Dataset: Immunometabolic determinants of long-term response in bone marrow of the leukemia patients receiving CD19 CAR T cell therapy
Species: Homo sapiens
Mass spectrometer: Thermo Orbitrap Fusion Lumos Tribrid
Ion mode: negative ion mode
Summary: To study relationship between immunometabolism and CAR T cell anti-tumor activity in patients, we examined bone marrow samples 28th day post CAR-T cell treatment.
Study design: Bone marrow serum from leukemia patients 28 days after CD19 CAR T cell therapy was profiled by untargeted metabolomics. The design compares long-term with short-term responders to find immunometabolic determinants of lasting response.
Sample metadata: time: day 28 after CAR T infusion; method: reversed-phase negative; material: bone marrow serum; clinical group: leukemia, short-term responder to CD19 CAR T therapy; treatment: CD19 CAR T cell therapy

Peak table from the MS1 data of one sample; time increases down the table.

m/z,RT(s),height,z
642.7441,379,3.2e5,-
1248.5233,379,2.7e5,-
352.8538,379,2.5e5,-
641.7472,379,2.1e5,-
704.7681,380,8.5e5,2
700.2600,380,6.3e5,2
695.7862,380,3.6e5,2
1348.6131,380,3.5e5,-
261.1244,380,3.1e5,-
715.7590,380,2.2e5,-
641.2788,380,7.6e5,2
1040.4788,380,7.4e5,1
539.7087,380,3.9e5,2
508.7447,380,3.3e5,-
1262.5846,380,2.4e5,-
227.9973,381,7.6e5,1
165.0194,381,7.4e5,1
777.8269,381,3.4e5,2
171.0122,381,7.6e5,-
357.0829,381,4.1e5,-
255.8222,381,2.9e5,-
159.0663,382,7.0e5,-
319.9838,383,6.3e5,-
187.0144,383,2.2e5,-
197.0432,383,1.3e6,1
282.9937,383,1.1e6,-
114.9516,383,6.2e5,-
281.1004,383,4.8e5,-
259.0135,383,4.7e5,-
1112.9948,383,1.9e5,-
280.9983,383,1.9e5,-
178.2953,384,1.1e6,-
722.3100,384,6.8e5,2
772.2772,384,6.7e5,2
756.7749,384,6.5e5,-
182.8292,384,6.0e5,-
784.2640,384,5.7e5,-
793.2452,384,5.5e5,2
791.2591,384,5.2e5,1
779.2720,384,5.1e5,-
554.1344,384,4.9e5,-
789.2405,384,4.5e5,2
182.9543,384,4.2e5,-
363.0931,384,3.9e5,-
775.7615,384,3.9e5,2
230.0128,384,3.4e5,-
780.7631,384,2.9e5,-
812.2441,384,2.9e5,1
249.0194,384,2.7e5,-
182.9593,384,2.7e5,-
791.7600,384,2.3e5,2
784.7647,384,2.3e5,-
752.7788,384,2.3e5,-
755.7758,384,1.8e5,-
241.1194,384,3.7e5,-
757.2774,384,2.7e5,-
788.7379,384,1.8e5,-
549.1970,386,1.3e6,-
363.0287,386,7.5e5,1
127.0513,386,5.4e5,-
362.0207,386,5.4e5,-
393.0617,386,4.9e5,-
454.0320,386,3.9e5,-
131.0714,386,2.9e5,-
128.0353,386,2.3e5,-
245.0932,386,1.9e5,-
417.0423,386,8.7e5,1
371.0363,386,6.8e5,1
321.0625,386,5.2e5,-
399.0789,386,4.4e5,-
300.0186,386,4.2e5,-
408.0266,386,2.9e5,-
197.8080,386,2.8e5,-
195.8110,386,2.3e5,-
325.0309,386,1.9e5,-
170.0823,387,8.5e5,-
238.0698,387,2.4e5,-
324.0205,387,2.1e5,-
518.1491,387,4.1e5,-
949.3911,388,2.7e5,-
379.0340,388,9.8e5,1
114.9516,388,5.4e5,-
322.0934,388,1.9e5,-
342.1348,389,3.0e5,1
469.2097,389,2.3e5,-
747.3689,390,4.4e5,1
763.3273,390,4.0e5,1
833.2748,390,8.5e5,2
185.0390,390,8.4e5,-
837.7826,390,7.6e5,2
488.1387,390,6.3e5,-
828.8004,390,5.3e5,2
825.7935,390,3.3e5,2
848.7736,390,3.3e5,2
844.2654,390,3.0e5,2
836.7838,390,2.8e5,2
320.0160,391,5.6e5,1
287.1249,391,2.7e5,-
269.1142,391,2.3e5,-
178.2950,391,2.2e5,-
